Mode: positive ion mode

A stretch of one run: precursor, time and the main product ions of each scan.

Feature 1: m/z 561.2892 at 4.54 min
mass/charge	Abund [%]
559.3273	100
213.1110	56
89.0577	38
558.3077	30
125.0961	30
402.2173	28
133.0881	27
199.0926	25
387.2003	25
227.1237	23

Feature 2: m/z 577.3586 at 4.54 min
mass/charge	Abund [%]
575.3232	100
133.0841	32
463.2617	29
461.2513	29
574.3245	24
191.1053	22
213.1147	21
437.2534	21
195.1012	20
539.2859	19

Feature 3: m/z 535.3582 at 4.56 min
mass/charge	Abund [%]
533.3079	100
184.0729	24
419.2391	23
532.3327	15
227.1244	13
335.2235	13
179.1056	12
334.1705	12
519.3369	12
165.0925	11

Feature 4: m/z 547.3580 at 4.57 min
mass/charge	Abund [%]
547.3585	100
545.3459	56
545.3146	33
133.0848	24
333.1653	15
531.2963	15
493.2686	14
177.1045	14
193.1185	14
371.2351	13

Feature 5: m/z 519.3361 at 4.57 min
mass/charge	Abund [%]
519.3284	100
517.3151	37
517.2794	24
516.2838	9
245.1394	5
499.2620	5
461.3224	5
375.2507	5
101.0587	4
155.1119	4

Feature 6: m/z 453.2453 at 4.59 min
mass/charge	Abund [%]
453.2463	100
451.2675	66
451.2250	17
95.0822	15
167.1096	10
109.0999	10
233.0683	9
107.0864	8
111.0460	8
450.2748	8

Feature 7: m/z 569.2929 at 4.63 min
mass/charge	Abund [%]
569.2958	100
566.3796	27
567.3746	21
567.3093	20
567.3489	16
133.0820	15
127.0748	13
566.2917	12
415.2269	11
535.3259	11

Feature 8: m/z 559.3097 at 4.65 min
mass/charge	Abund [%]
557.3314	100
557.2998	91
227.1250	78
213.1165	57
355.2093	57
539.3137	57
539.3558	57
541.3046	56
373.2131	49
556.2621	47

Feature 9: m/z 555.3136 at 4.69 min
mass/charge	Abund [%]
555.3144	100
245.1368	11
553.2657	11
89.0593	7
177.1093	7
293.1873	7
552.3104	7
553.3257	6
521.3597	6
161.1235	5

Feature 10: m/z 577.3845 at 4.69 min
mass/charge	Abund [%]
575.3198	100
539.2891	28
557.2957	22
133.1026	17
401.2291	17
184.0718	16
165.1292	15
213.1057	15
149.0940	15
183.0961	15

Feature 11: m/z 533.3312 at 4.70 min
mass/charge	Abund [%]
373.2205	100
515.3237	83
531.3027	69
184.0695	51
531.3666	48
387.2394	47
345.2266	47
518.3205	47
497.3005	44
516.3208	42

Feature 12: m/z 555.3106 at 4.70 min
mass/charge	Abund [%]
555.3187	100
553.2591	21
143.1056	18
163.1105	16
553.3169	15
539.3582	13
267.1550	13
155.1033	10
227.1665	10
81.0681	9

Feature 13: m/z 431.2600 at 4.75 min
mass/charge	Abund [%]
133.0639	100
429.2795	94
154.0578	92
429.2309	90
289.1719	62
201.1199	61
277.1533	58
215.1217	55
168.1207	53
127.1111	51

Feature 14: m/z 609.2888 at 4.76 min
mass/charge	Abund [%]
609.2875	100
607.3452	50
607.3147	42
133.0833	33
606.3359	27
155.1033	22
89.0611	21
87.0473	16
154.0904	15
593.3345	14

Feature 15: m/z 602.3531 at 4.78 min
mass/charge	Abund [%]
602.3594	100
599.2835	82
567.3479	56
411.1575	49
175.1127	48
157.0905	47
399.2033	47
414.2487	47
599.4564	46
119.0835	45

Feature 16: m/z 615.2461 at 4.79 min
mass/charge	Abund [%]
615.2450	100
261.0410	22
613.3365	21
227.1262	20
89.0571	15
225.0208	14
243.0344	13
455.1340	12
612.3369	12
247.0232	11

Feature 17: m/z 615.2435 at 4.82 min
mass/charge	Abund [%]
615.2524	100
227.1243	68
613.3283	67
133.0822	58
245.1331	54
261.0411	53
125.0946	48
243.0304	46
612.3234	41
89.0587	41

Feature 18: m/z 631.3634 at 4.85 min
mass/charge	Abund [%]
595.3431	100
629.3453	97
171.1394	85
89.0609	84
209.1135	75
133.0830	67
611.3649	67
613.3530	67
471.2559	65
125.0960	65

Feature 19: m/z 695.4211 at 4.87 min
mass/charge	Abund [%]
695.4176	100
177.1098	12
692.4122	12
227.1286	9
693.4380	9
133.0921	7
674.3994	6
157.1242	6
479.2241	5
89.0598	5

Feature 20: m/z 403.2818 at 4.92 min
mass/charge	Abund [%]
403.2804	100
401.2752	18
401.2236	17
345.2458	13
378.0009	13
101.0606	13
183.1259	12
346.2365	12
171.1335	9
247.9282	9

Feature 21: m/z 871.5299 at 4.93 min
mass/charge	Abund [%]
871.5206	100
869.5380	20
435.2594	18
868.5191	17
447.2438	17
479.2705	16
115.0751	16
869.4673	16
150.9864	15
433.2169	14

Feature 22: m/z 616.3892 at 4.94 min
mass/charge	Abund [%]
540.0067	100
245.9358	83
351.9607	82
477.9831	75
274.9286	64
393.9715	61
289.9406	59
227.9242	54
287.9463	50
247.9339	47

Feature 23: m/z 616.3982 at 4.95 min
mass/charge	Abund [%]
540.0076	100
246.9208	93
269.9360	87
613.3327	86
274.9290	81
245.9381	79
267.9390	76
311.9455	69
475.9886	69
558.0198	66

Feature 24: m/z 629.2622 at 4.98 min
mass/charge	Abund [%]
629.2610	100
261.0407	59
317.0643	26
243.0311	22
227.1276	19
387.2413	18
299.0538	15
469.1504	13
627.2646	10
225.0202	9

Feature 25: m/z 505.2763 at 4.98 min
mass/charge	Abund [%]
505.2797	100
317.1732	58
503.3469	45
503.3044	32
318.1734	21
319.1834	11
127.0703	7
470.2692	7
344.2885	5
296.1948	5

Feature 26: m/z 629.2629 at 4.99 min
mass/charge	Abund [%]
629.2631	100
261.0421	47
227.1270	27
243.0281	23
299.0539	18
469.1508	17
317.0692	17
387.2384	16
225.0203	15
441.1546	12

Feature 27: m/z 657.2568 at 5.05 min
mass/charge	Abund [%]
227.1268	100
469.1520	82
657.2549	80
243.0301	78
261.0391	78
413.1235	45
415.2322	32
262.0444	27
317.0679	27
471.2540	26

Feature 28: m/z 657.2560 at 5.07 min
mass/charge	Abund [%]
657.2561	100
261.0402	74
227.1263	56
469.1522	56
243.0301	41
225.0190	27
413.1213	26
470.1545	18
279.0538	9
299.0562	8

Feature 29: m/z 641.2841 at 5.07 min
mass/charge	Abund [%]
641.2838	100
453.1822	41
227.1272	29
245.0715	22
639.3165	13
625.3311	12
639.3677	11
227.0582	11
638.3767	9
133.0852	8

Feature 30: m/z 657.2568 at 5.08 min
mass/charge	Abund [%]
657.2582	100
227.1278	62
261.0394	45
243.0304	38
469.1489	36
413.1230	23
225.0195	22
655.2614	20
228.1298	18
262.0419	13

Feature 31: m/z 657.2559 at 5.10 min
mass/charge	Abund [%]
657.2593	100
227.1252	72
469.1504	66
261.0427	53
133.0831	43
453.2551	31
115.0741	30
413.1230	27
415.2301	25
243.0279	24

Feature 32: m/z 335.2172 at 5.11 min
mass/charge	Abund [%]
335.2174	100
316.1560	6
195.0994	5
185.0945	4
123.1179	4
285.1242	4
161.1312	4
201.0027	4
301.2076	4
307.1309	4

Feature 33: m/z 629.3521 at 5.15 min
mass/charge	Abund [%]
611.3381	100
627.3527	54
469.2419	53
387.2399	51
629.3550	51
627.3811	51
441.2469	50
227.1255	45
133.0867	41
89.0588	37

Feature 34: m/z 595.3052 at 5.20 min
mass/charge	Abund [%]
595.3092	100
115.0752	23
593.3391	21
133.0872	13
407.2126	12
519.3342	10
440.1952	10
123.0766	9
193.1179	9
593.2823	9

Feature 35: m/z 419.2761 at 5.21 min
mass/charge	Abund [%]
419.2777	100
417.2613	15
81.0701	6
165.1003	5
285.2115	5
400.2516	5
401.2567	5
175.0763	4
403.2466	4
312.1289	4

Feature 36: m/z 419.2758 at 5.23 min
mass/charge	Abund [%]
419.2760	100
417.2556	18
417.3112	6
402.2737	5
85.0651	4
177.0835	4
149.1136	4
149.0583	3
250.0899	3
401.1683	3

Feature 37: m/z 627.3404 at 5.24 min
mass/charge	Abund [%]
624.0303	100
227.1240	25
625.3176	25
625.0384	19
133.0836	15
609.3237	15
625.3835	10
189.1133	10
439.2310	9
89.0606	8

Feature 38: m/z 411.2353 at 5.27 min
mass/charge	Abund [%]
411.2374	100
125.0947	17
139.1103	16
157.0730	15
209.0913	15
409.2581	15
375.2570	14
153.0904	13
240.1565	13
375.2199	12

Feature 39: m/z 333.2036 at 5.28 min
mass/charge	Abund [%]
333.2051	100
331.1974	32
314.2321	10
218.1038	10
269.0776	9
129.0576	9
99.0800	9
215.1242	8
291.1326	8
206.1165	7

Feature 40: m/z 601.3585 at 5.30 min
mass/charge	Abund [%]
599.3589	100
583.3497	86
133.0833	78
227.1273	60
89.0582	54
565.3292	50
395.2503	48
401.2206	41
567.3212	40
189.1059	39

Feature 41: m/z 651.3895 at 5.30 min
mass/charge	Abund [%]
651.3878	100
649.3575	22
649.4263	20
184.0722	17
125.1010	15
648.3846	14
177.1150	13
133.0823	12
423.2412	12
89.0581	11

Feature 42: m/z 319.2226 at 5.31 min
mass/charge	Abund [%]
319.2224	100
317.2098	35
161.1331	21
271.2121	20
282.2782	19
109.1009	13
153.1311	11
111.1203	9
243.1219	9
301.2200	8

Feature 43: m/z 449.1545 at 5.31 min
mass/charge	Abund [%]
444.1513	100
426.1374	93
421.1346	27
447.2719	25
427.1456	21
408.1267	19
445.1382	17
203.0195	16
344.1868	14
292.9849	13

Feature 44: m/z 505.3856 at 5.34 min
mass/charge	Abund [%]
505.3859	100
350.3179	97
225.0963	39
351.3199	32
503.2881	17
503.3299	17
503.3688	9
502.3212	7
226.0958	6
195.1078	4

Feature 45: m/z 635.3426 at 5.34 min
mass/charge	Abund [%]
635.3452	100
633.3982	23
633.3516	20
249.1102	18
89.0616	9
317.1925	8
632.3446	8
133.0852	8
173.1143	8
191.1029	7

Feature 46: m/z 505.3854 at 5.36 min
mass/charge	Abund [%]
505.3860	100
350.3160	92
351.3202	24
225.0971	21
503.3103	20
490.3059	5
466.3194	5
127.1129	4
175.1469	4
469.3641	4

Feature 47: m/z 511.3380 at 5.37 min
mass/charge	Abund [%]
511.3384	100
509.3111	5
509.3387	4
89.0591	4
149.0974	4
399.2336	4
173.0937	3
109.0653	2
189.1096	2
184.0727	2

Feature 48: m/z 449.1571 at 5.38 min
mass/charge	Abund [%]
426.1404	100
444.1480	96
421.1385	45
383.0992	29
445.1460	25
427.1416	23
422.1358	22
447.2775	18
424.1411	16
408.1272	16

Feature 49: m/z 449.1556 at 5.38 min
mass/charge	Abund [%]
426.1395	100
444.1486	70
421.1299	36
427.1416	24
403.1220	23
385.1063	22
383.0978	16
445.1484	15
447.2686	15
447.2345	14

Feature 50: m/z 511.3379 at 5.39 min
mass/charge	Abund [%]
511.3396	100
509.3194	10
99.0821	8
107.0852	8
123.1195	7
159.1069	5
508.2971	5
359.2528	5
460.2594	5
440.2513	4

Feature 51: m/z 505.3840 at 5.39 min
mass/charge	Abund [%]
350.3177	100
505.3877	88
225.0975	41
351.3177	24
503.3507	20
503.3049	17
502.2943	8
503.2693	7
143.1069	5
453.3412	5

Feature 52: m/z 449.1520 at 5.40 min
mass/charge	Abund [%]
426.1393	100
421.1327	52
444.1496	44
403.1226	43
427.1407	27
383.0909	19
449.1544	16
447.2712	16
365.0807	13
385.1177	13

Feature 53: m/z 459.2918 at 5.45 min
mass/charge	Abund [%]
459.2922	100
457.2778	9
457.2492	7
443.3468	6
457.3237	6
163.1082	6
371.1089	5
102.0952	5
442.2709	5
99.0462	4

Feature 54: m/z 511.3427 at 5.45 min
mass/charge	Abund [%]
511.3366	100
509.2951	5
133.1058	4
493.3093	4
183.1024	3
293.2096	3
494.3055	3
473.2689	3
159.1047	2
379.2351	2

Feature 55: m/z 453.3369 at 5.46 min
mass/charge	Abund [%]
453.3325	100
451.2884	22
451.3541	12
93.0682	11
417.3152	11
437.3179	11
451.1725	11
119.0853	11
139.0726	10
435.3295	10

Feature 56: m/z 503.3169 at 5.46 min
mass/charge	Abund [%]
503.3186	100
350.3154	79
501.2879	28
351.3207	19
225.0983	13
453.3494	9
121.0991	7
147.1141	7
135.1167	6
199.1721	6

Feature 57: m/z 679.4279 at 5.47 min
mass/charge	Abund [%]
679.4230	100
677.3903	11
184.0739	10
677.4190	9
177.1080	8
133.0838	5
161.0979	5
154.0914	4
227.1656	4
365.1393	4

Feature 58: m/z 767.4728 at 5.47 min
mass/charge	Abund [%]
767.4744	100
765.4434	13
765.4001	11
133.0845	9
765.4929	8
195.1036	6
764.9565	5
763.4232	5
579.3592	5
199.1675	4

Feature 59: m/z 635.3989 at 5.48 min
mass/charge	Abund [%]
635.3978	100
633.3869	17
633.3563	16
632.3582	12
133.0832	10
183.1132	9
125.0915	8
632.4458	8
350.3422	8
357.1444	7

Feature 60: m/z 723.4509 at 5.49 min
mass/charge	Abund [%]
723.4480	100
721.4073	25
720.4222	20
177.1114	16
415.2395	11
135.0782	10
227.1254	10
708.4564	10
699.2970	10
171.1008	10
